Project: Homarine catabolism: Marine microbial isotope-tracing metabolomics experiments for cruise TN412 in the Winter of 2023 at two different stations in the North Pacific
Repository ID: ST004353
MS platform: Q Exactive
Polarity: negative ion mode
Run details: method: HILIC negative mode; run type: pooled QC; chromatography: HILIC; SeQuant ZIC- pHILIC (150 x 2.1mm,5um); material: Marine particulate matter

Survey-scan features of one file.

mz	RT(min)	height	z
200.957	17.14	2.9e4	-
137.035	17.14	2.5e4	-
150.067	17.16	3.9e4	-
152.035	17.17	2.5e4	-
115.075	17.19	2.8e5	1
324.854	17.19	3.7e4	-
140.965	17.19	3.4e4	-
97.040	17.19	2.8e4	-
135.035	17.19	2.5e4	-
178.902	17.19	2.5e4	-
61.017	17.21	1.4e5	-
224.906	17.21	1.4e5	-
214.081	17.21	1.3e5	-
143.071	17.21	4.3e4	-
254.857	17.21	2.7e4	-
61.001	17.22	2.0e5	-
114.933	17.22	1.0e5	-
199.170	17.22	3.6e4	-
364.847	17.22	3.6e4	-
235.121	17.22	3.0e4	-
89.023	17.24	5.9e4	-
146.024	17.24	4.4e4	-
157.011	17.24	3.9e4	-
93.008	17.24	3.3e4	-
194.906	17.25	1.2e5	-
123.901	17.25	3.9e4	-
114.935	17.25	3.4e4	-
328.926	17.27	3.1e4	-
158.016	17.28	2.9e4	-
148.112	17.30	4.8e4	-
117.018	17.30	4.8e4	-
212.877	17.30	3.3e4	-
195.906	17.30	2.8e4	-
91.021	17.32	2.3e5	-
228.070	17.32	2.9e4	-
61.027	17.33	6.9e4	-
258.882	17.33	6.1e4	-
109.040	17.35	2.6e5	-
92.024	17.35	1.3e5	-
68.013	17.35	1.1e5	-
82.029	17.35	9.7e4	-
120.056	17.35	7.1e4	-
81.045	17.35	6.4e4	-
105.045	17.35	5.7e4	-
95.024	17.35	5.4e4	-
82.040	17.35	5.0e4	-
123.055	17.35	4.7e4	-
115.920	17.35	3.7e4	-
94.029	17.35	3.3e4	-
83.024	17.36	2.5e5	-
107.035	17.36	2.2e5	-
91.029	17.36	1.9e5	-
132.056	17.36	1.3e5	-
61.036	17.36	7.4e4	-
145.051	17.36	6.8e4	-
148.051	17.36	6.1e4	-
130.040	17.36	5.9e4	-
136.051	17.36	5.6e4	-
134.035	17.36	5.5e4	-
118.040	17.36	4.8e4	-
90.009	17.36	4.4e4	-
199.170	17.36	3.3e4	-
114.019	17.36	2.8e4	-
124.084	17.36	2.4e4	-
162.067	17.38	3.1e4	-
71.013	17.41	5.0e4	-
284.268	17.43	3.0e4	-
134.915	17.47	3.3e4	-
364.847	17.47	3.1e4	-
98.966	17.49	5.3e4	-
337.906	17.49	5.1e4	-
121.051	17.49	3.5e4	-
134.985	17.49	3.4e4	-
87.019	17.49	3.2e4	-
256.891	17.49	3.1e4	-
123.901	17.49	2.9e4	-
165.019	17.50	2.2e5	-
226.929	17.50	2.6e4	-
322.863	17.50	2.4e4	-
61.002	17.52	1.4e5	-
61.004	17.52	4.7e4	-
143.071	17.52	2.8e4	-
200.957	17.54	3.1e4	-
96.976	17.55	3.1e4	-
61.017	17.57	1.3e5	-
169.098	17.57	5.4e4	-
92.049	17.63	1.3e5	-
210.059	17.65	9.9e4	-
172.957	17.65	3.8e4	-
214.081	17.66	1.4e5	-
167.057	17.66	2.8e4	-
68.013	17.68	1.2e5	-
122.035	17.68	5.6e4	-
112.998	17.68	4.0e4	-
110.939	17.68	2.8e4	-
109.040	17.69	2.0e5	-
107.035	17.69	1.4e5	-
144.975	17.69	4.5e4	-
71.013	17.69	3.9e4	-
118.040	17.69	3.5e4	-
